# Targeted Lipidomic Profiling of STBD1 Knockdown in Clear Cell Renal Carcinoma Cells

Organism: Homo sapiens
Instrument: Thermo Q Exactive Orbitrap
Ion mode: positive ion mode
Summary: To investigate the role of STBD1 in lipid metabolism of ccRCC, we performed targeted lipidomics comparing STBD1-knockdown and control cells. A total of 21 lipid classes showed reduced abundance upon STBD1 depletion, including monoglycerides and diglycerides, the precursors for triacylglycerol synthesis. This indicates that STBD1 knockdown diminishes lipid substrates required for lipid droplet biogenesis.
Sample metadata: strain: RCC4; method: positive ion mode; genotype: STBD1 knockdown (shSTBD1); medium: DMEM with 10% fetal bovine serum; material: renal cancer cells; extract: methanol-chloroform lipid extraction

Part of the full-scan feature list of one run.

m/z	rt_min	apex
688.5205	1.65	1.8e5
732.5469	1.65	1.7e5
468.3899	1.65	1.6e5
318.3154	1.65	1.3e5
776.5731	1.65	1.1e5
412.3187	1.65	1.0e5
692.4496	1.65	7.9e4
504.3080	1.65	7.5e4
515.3836	1.65	5.6e4
652.4185	1.65	5.4e4
454.2323	1.65	4.4e4
241.2159	1.65	4.1e4
419.2767	1.65	4.1e4
397.2946	1.65	4.0e4
220.9344	1.65	3.3e4
832.2400	1.65	3.1e4
424.8967	1.65	3.0e4
374.3433	1.68	1.5e5
329.3384	1.68	6.2e4
349.2947	1.68	5.9e4
425.1975	1.68	5.8e4
370.2951	1.68	5.3e4
380.3368	1.68	5.3e4
216.9225	1.68	4.2e4
294.8879	1.68	3.7e4
614.4839	1.71	4.6e5
330.3159	1.71	2.7e5
670.4678	1.71	2.6e5
330.3529	1.71	2.3e5
644.4948	1.71	2.1e5
488.4311	1.71	2.0e5
454.2776	1.71	1.4e5
284.3311	1.71	9.8e4
470.2516	1.71	8.2e4
510.4130	1.71	7.4e4
506.4208	1.71	6.4e4
227.1275	1.71	4.3e4
353.2679	1.71	3.3e4
570.4578	1.73	5.3e5
466.3870	1.73	4.1e5
